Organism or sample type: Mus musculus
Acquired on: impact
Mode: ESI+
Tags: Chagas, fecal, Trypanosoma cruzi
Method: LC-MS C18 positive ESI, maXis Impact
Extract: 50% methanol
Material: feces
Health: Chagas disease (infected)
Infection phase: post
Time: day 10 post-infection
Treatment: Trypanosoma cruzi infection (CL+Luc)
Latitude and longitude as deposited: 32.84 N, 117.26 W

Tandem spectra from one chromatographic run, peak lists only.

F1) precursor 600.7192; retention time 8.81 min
[600.7186, 100]
[447.2962, 17]
[389.2541, 15]
[117.0948, 13]
[505.3393, 10]
[597.3945, 8]
[133.0898, 6]
[537.2870, 6]
[363.1699, 6]
[595.3271, 6]
[396.2233, 5]
[175.1357, 5]
[313.1994, 5]
[331.2086, 5]
[541.3272, 5]
[177.1155, 5]
[597.0576, 4]
[87.0477, 4]
[563.3766, 4]
[570.3473, 4]
[390.2617, 4]
[448.3007, 4]

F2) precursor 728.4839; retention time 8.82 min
[728.4812, 100]
[117.0950, 8]
[175.1359, 6]
[447.2932, 5]
[389.2543, 5]
[447.2601, 4]
[389.2200, 4]
[233.1795, 3]
[563.3416, 3]
[699.4833, 3]
[621.3837, 3]
[505.3006, 3]
[99.0846, 3]
[157.1204, 3]
[186.1261, 2]
[703.7969, 2]
[563.3751, 2]
[117.0590, 2]
[306.2787, 2]
[87.0494, 2]
[699.9795, 2]
[331.2172, 2]

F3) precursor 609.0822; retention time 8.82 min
[447.2922, 100]
[389.2538, 96]
[117.0951, 86]
[175.1367, 72]
[133.0895, 63]
[563.3752, 51]
[393.2143, 45]
[115.0823, 45]
[505.3417, 43]
[606.4030, 39]
[99.0842, 37]
[331.2101, 36]
[313.2026, 35]
[451.2554, 31]
[177.1163, 30]
[166.0941, 29]
[469.2919, 28]
[233.1785, 26]
[440.2713, 26]
[448.2999, 25]
[556.3520, 24]
[509.3031, 24]

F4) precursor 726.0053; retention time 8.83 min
[117.0950, 100]
[175.1366, 56]
[447.2904, 44]
[117.0593, 38]
[233.1778, 37]
[722.4921, 34]
[389.2521, 34]
[699.9802, 33]
[505.2968, 33]
[505.3336, 31]
[563.3632, 31]
[447.2616, 29]
[699.4766, 27]
[186.1275, 27]
[115.0801, 26]
[99.0851, 23]
[722.7998, 22]
[621.3868, 20]
[723.7953, 20]
[157.1074, 20]
[389.2174, 20]
[157.1282, 20]

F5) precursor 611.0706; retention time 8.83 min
[611.0690, 100]
[389.2540, 11]
[505.3346, 11]
[447.2928, 10]
[175.1367, 9]
[117.0939, 9]
[313.2032, 7]
[563.3803, 6]
[393.2141, 6]
[608.0472, 5]
[440.2679, 5]
[331.2120, 5]
[567.3350, 5]
[133.0912, 5]
[411.2490, 4]
[233.1794, 4]
[608.7169, 4]
[144.0823, 4]
[609.3757, 4]
[451.2552, 4]
[89.0644, 4]
[509.2976, 3]

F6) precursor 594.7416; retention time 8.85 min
[117.0949, 100]
[447.2936, 88]
[389.2505, 78]
[175.1371, 69]
[505.3369, 60]
[313.2032, 48]
[349.1870, 40]
[563.3721, 39]
[591.7245, 36]
[89.0653, 35]
[371.2440, 35]
[233.1788, 34]
[591.3817, 32]
[581.3556, 30]
[99.0847, 25]
[331.2130, 24]
[592.3868, 24]
[523.3098, 22]
[363.1649, 21]
[103.0433, 21]
[561.3607, 21]
[564.3806, 20]

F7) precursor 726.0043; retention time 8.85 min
[117.0954, 100]
[722.4940, 96]
[175.1357, 77]
[563.3423, 60]
[722.9963, 60]
[99.0856, 56]
[157.1259, 52]
[186.1277, 50]
[389.2519, 48]
[389.2155, 47]
[505.3365, 40]
[679.4307, 40]
[621.3894, 38]
[117.0608, 37]
[447.2878, 37]
[233.1775, 37]
[703.7947, 35]
[723.4684, 32]
[87.0499, 29]
[313.2002, 29]
[505.2979, 28]
[331.2078, 25]

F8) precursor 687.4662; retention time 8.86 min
[629.4221, 100]
[117.0953, 92]
[133.0898, 79]
[629.7585, 73]
[177.1151, 63]
[175.1367, 62]
[684.4421, 52]
[115.0790, 49]
[99.0875, 43]
[685.4569, 42]
[684.9557, 40]
[87.0491, 38]
[684.1101, 38]
[157.1243, 37]
[233.1790, 36]
[89.0640, 32]
[347.2066, 32]
[630.0860, 30]
[685.2073, 30]
[389.2486, 27]
[669.4131, 26]
[681.4471, 26]

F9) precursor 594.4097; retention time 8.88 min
[447.2930, 100]
[389.2531, 92]
[117.0942, 79]
[563.3760, 58]
[175.1354, 51]
[581.3460, 47]
[505.3261, 46]
[349.1849, 42]
[313.2044, 38]
[133.0900, 33]
[331.2115, 32]
[448.2931, 32]
[418.2574, 31]
[233.1786, 30]
[592.1343, 26]
[523.3010, 26]
[592.3838, 26]
[371.2417, 26]
[591.0522, 23]
[115.0783, 23]
[591.3895, 20]
[476.8009, 20]

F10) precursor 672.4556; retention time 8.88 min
[670.4581, 100]
[669.4453, 17]
[669.9521, 10]
[117.0948, 8]
[175.1360, 8]
[669.1013, 7]
[615.0789, 6]
[133.0898, 5]
[157.1252, 5]
[87.0486, 4]
[614.7474, 4]
[669.7709, 4]
[349.1836, 4]
[641.4337, 4]
[505.3287, 4]
[233.1787, 4]
[115.0785, 3]
[447.2918, 3]
[99.0845, 3]
[419.2561, 3]
[651.4343, 3]
[615.4201, 3]

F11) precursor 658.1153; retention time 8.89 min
[117.0947, 100]
[175.1367, 71]
[655.0952, 66]
[133.0888, 57]
[654.7603, 48]
[600.4047, 48]
[621.4169, 44]
[655.4261, 43]
[447.2935, 43]
[505.3384, 41]
[115.0793, 41]
[233.1807, 39]
[99.0836, 36]
[389.2481, 36]
[600.0660, 34]
[563.3745, 34]
[87.0484, 30]
[177.1186, 29]
[347.2053, 28]
[89.0644, 27]
[419.2652, 26]
[465.2724, 25]

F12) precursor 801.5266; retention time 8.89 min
[801.5294, 100]
[117.0950, 7]
[175.1358, 6]
[389.2531, 4]
[767.4778, 4]
[709.4368, 3]
[157.1091, 3]
[186.1278, 3]
[447.2907, 3]
[477.2731, 3]
[233.1758, 3]
[419.2291, 3]
[505.3384, 3]
[651.3950, 3]
[593.3525, 3]
[99.0847, 3]
[535.3105, 3]
[157.1256, 2]
[361.1848, 2]
[563.3771, 2]
[103.0436, 2]
[115.0799, 2]

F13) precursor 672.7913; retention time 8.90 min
[670.4577, 100]
[670.9594, 66]
[117.0943, 14]
[669.4456, 14]
[669.9485, 11]
[175.1374, 9]
[133.0902, 7]
[447.2974, 7]
[157.1254, 6]
[89.0643, 6]
[669.7669, 5]
[614.7459, 5]
[87.0484, 5]
[563.3761, 5]
[99.0845, 5]
[670.1085, 4]
[313.2037, 4]
[233.1793, 4]
[115.0777, 4]
[505.3366, 4]
[491.3163, 4]
[615.0858, 4]

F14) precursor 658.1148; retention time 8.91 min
[133.0903, 100]
[175.1380, 78]
[117.0955, 76]
[654.7628, 62]
[157.1261, 61]
[655.0942, 56]
[447.2911, 53]
[600.4079, 53]
[115.0802, 48]
[177.1149, 45]
[89.0642, 45]
[389.2522, 45]
[600.0677, 44]
[505.3369, 44]
[655.4259, 40]
[621.4179, 39]
[87.0480, 39]
[233.1786, 35]
[99.0840, 34]
[563.3746, 31]
[349.1902, 29]
[361.2220, 29]

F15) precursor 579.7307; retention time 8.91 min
[447.2929, 100]
[505.3345, 94]
[117.0956, 74]
[313.2029, 67]
[175.1377, 65]
[389.2503, 63]
[537.3277, 58]
[331.2120, 55]
[479.2907, 48]
[421.2435, 47]
[396.2441, 46]
[541.3494, 44]
[305.1628, 42]
[576.7129, 41]
[563.3783, 35]
[233.1797, 33]
[133.0894, 33]
[363.2002, 32]
[371.2473, 31]
[81.0371, 31]
[448.2964, 29]
[454.2957, 27]

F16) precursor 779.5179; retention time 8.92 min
[779.5167, 100]
[175.1372, 7]
[117.0955, 7]
[389.2538, 4]
[447.2949, 4]
[665.4096, 4]
[157.1067, 4]
[115.0785, 3]
[433.2426, 3]
[186.1281, 3]
[233.1775, 3]
[549.3254, 3]
[99.0856, 3]
[607.3674, 3]
[103.0434, 3]
[723.4508, 3]
[157.1265, 2]
[505.3389, 2]
[491.2858, 2]
[313.2019, 2]
[621.4146, 2]
[563.3786, 2]

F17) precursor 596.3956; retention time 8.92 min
[596.3939, 100]
[117.0954, 13]
[175.1375, 13]
[447.2934, 12]
[389.2491, 10]
[331.2133, 9]
[505.3336, 9]
[563.3766, 8]
[313.2023, 8]
[133.0922, 7]
[581.3531, 6]
[371.2348, 6]
[349.1870, 6]
[407.2259, 5]
[534.3432, 5]
[506.3364, 5]
[255.1575, 5]
[448.2910, 5]
[351.2257, 5]
[87.0483, 5]
[89.0649, 5]
[332.2157, 4]

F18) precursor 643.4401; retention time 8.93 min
[640.4161, 100]
[117.0951, 97]
[133.0904, 91]
[447.2938, 58]
[175.1370, 50]
[640.0842, 48]
[99.0844, 42]
[89.0641, 41]
[593.3918, 41]
[389.2556, 37]
[641.4280, 37]
[563.3752, 34]
[640.7520, 34]
[87.0493, 31]
[313.2011, 30]
[623.4024, 29]
[505.3313, 29]
[157.1255, 29]
[565.3497, 28]
[331.2119, 27]
[361.2268, 26]
[233.1780, 26]

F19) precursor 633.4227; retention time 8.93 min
[630.4157, 100]
[630.0835, 86]
[630.7471, 65]
[631.0817, 35]
[631.4189, 16]
[117.0947, 16]
[447.2948, 14]
[505.3344, 14]
[389.2495, 11]
[563.3712, 8]
[331.2140, 8]
[407.1919, 7]
[175.1363, 7]
[523.2800, 6]
[233.1764, 6]
[144.0800, 6]
[313.2014, 6]
[621.4197, 6]
[177.1166, 5]
[371.2341, 5]
[87.0488, 5]
[133.0908, 5]

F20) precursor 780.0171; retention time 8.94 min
[780.0162, 100]
[175.1363, 9]
[117.0941, 8]
[447.2951, 5]
[233.1779, 5]
[389.2557, 5]
[505.3339, 5]
[723.4491, 5]
[433.2411, 5]
[549.3276, 4]
[157.1077, 4]
[186.1274, 4]
[157.1256, 3]
[607.3690, 3]
[679.4528, 3]
[563.3732, 3]
[778.5165, 3]
[99.0832, 3]
[375.1944, 3]
[665.4099, 3]
[621.4199, 3]
[103.0434, 2]

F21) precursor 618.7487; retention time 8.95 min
[615.7406, 100]
[615.4050, 69]
[616.0756, 53]
[117.0949, 32]
[616.4080, 32]
[505.3373, 31]
[389.2528, 29]
[175.1357, 28]
[447.2964, 27]
[103.0429, 26]
[331.2106, 21]
[133.0911, 20]
[483.2868, 20]
[563.3767, 19]
[157.1275, 17]
[89.0641, 16]
[595.3347, 16]
[363.1666, 15]
[483.7896, 14]
[421.2148, 12]
[233.1786, 12]
[81.0365, 11]

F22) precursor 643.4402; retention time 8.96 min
[117.0953, 100]
[175.1379, 67]
[389.2539, 61]
[640.4156, 59]
[133.0906, 57]
[447.2930, 55]
[563.3758, 47]
[505.3395, 46]
[621.4166, 36]
[99.0848, 33]
[491.3167, 33]
[115.0792, 31]
[233.1788, 30]
[640.0865, 30]
[437.2356, 28]
[89.0637, 26]
[487.3240, 26]
[166.0965, 24]
[641.4429, 24]
[157.1254, 23]
[640.7551, 21]
[611.3668, 21]

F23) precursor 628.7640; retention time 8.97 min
[117.0959, 100]
[625.4127, 91]
[133.0902, 79]
[175.1354, 78]
[505.3292, 68]
[625.7474, 67]
[389.2523, 66]
[563.3705, 64]
[233.1761, 62]
[447.2948, 61]
[626.4228, 58]
[87.0482, 55]
[626.0742, 52]
[157.1272, 51]
[505.2972, 48]
[177.1156, 45]
[449.2777, 41]
[89.0657, 39]
[621.4111, 37]
[405.2473, 35]
[623.3943, 33]
[433.2787, 31]

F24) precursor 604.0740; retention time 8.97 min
[600.7266, 100]
[601.0624, 88]
[117.0952, 84]
[601.3979, 84]
[447.2930, 61]
[389.2525, 58]
[505.3358, 53]
[133.0898, 45]
[435.2237, 43]
[157.1281, 42]
[103.0429, 41]
[563.3743, 39]
[175.1358, 34]
[551.3004, 32]
[87.0495, 30]
[331.2120, 30]
[601.7273, 30]
[233.1767, 29]
[319.1367, 28]
[461.2742, 27]
[377.1813, 27]
[255.1591, 26]

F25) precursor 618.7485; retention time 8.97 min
[615.7382, 100]
[615.4049, 79]
[616.0742, 51]
[616.4034, 27]
[447.2922, 16]
[389.2531, 15]
[117.0942, 14]
[175.1380, 12]
[616.7383, 12]
[133.0893, 10]
[563.3802, 8]
[505.3393, 7]
[115.0809, 7]
[103.0433, 7]
[363.1654, 6]
[595.3380, 6]
[429.2864, 6]
[233.1753, 5]
[390.2600, 5]
[331.2071, 5]
[313.2036, 5]
[87.0498, 5]

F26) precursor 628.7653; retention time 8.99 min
[117.0956, 100]
[447.2945, 81]
[389.2549, 75]
[175.1367, 71]
[133.0900, 67]
[505.3376, 60]
[625.3997, 58]
[621.4214, 53]
[563.3777, 47]
[331.2105, 45]
[177.1164, 44]
[87.0474, 43]
[313.2039, 42]
[393.2130, 39]
[625.7468, 36]
[607.4026, 34]
[157.1267, 33]
[469.2917, 33]
[626.0782, 30]
[233.1771, 30]
[498.3148, 30]
[99.0834, 29]

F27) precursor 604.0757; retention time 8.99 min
[601.0673, 100]
[600.7316, 66]
[601.4019, 44]
[447.2975, 34]
[601.7361, 28]
[117.0945, 26]
[505.3365, 22]
[389.2504, 18]
[175.1359, 17]
[313.2028, 15]
[87.0491, 14]
[377.1866, 13]
[133.0923, 12]
[563.3763, 12]
[448.2972, 10]
[602.0652, 9]
[331.2101, 9]
[403.2356, 8]
[461.2773, 8]
[103.0410, 8]
[99.0841, 8]
[115.0786, 7]

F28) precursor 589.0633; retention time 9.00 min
[586.0527, 100]
[447.2986, 93]
[389.2568, 74]
[586.3881, 74]
[117.0966, 60]
[586.7260, 50]
[175.1358, 44]
[505.3379, 43]
[563.3775, 40]
[313.2046, 35]
[331.2137, 29]
[439.2636, 29]
[587.0562, 27]
[87.0475, 24]
[299.1437, 23]
[526.3247, 21]
[449.2357, 21]
[333.1842, 21]
[565.3303, 21]
[497.8067, 20]
[584.3683, 20]
[391.1975, 19]

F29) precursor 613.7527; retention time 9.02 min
[611.3924, 100]
[611.8911, 75]
[117.0949, 42]
[447.2975, 42]
[175.1370, 41]
[389.2515, 38]
[505.3332, 34]
[563.3757, 28]
[611.0658, 27]
[133.0888, 27]
[610.7335, 26]
[581.3458, 20]
[371.2443, 20]
[87.0485, 20]
[313.1998, 17]
[448.2930, 16]
[157.1274, 16]
[407.2274, 15]
[331.2127, 15]
[99.0851, 14]
[144.0824, 14]
[506.3420, 13]

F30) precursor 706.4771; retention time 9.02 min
[706.4691, 100]
[117.0952, 66]
[133.0895, 47]
[175.1377, 42]
[703.4608, 38]
[648.7638, 35]
[177.1173, 32]
[649.1074, 30]
[115.0807, 29]
[99.0843, 28]
[447.2956, 25]
[89.0637, 24]
[670.4701, 22]
[144.0830, 21]
[505.3318, 21]
[157.1270, 18]
[389.2473, 17]
[704.1329, 17]
[703.7914, 17]
[695.4665, 17]
[579.3737, 16]
[233.1807, 16]
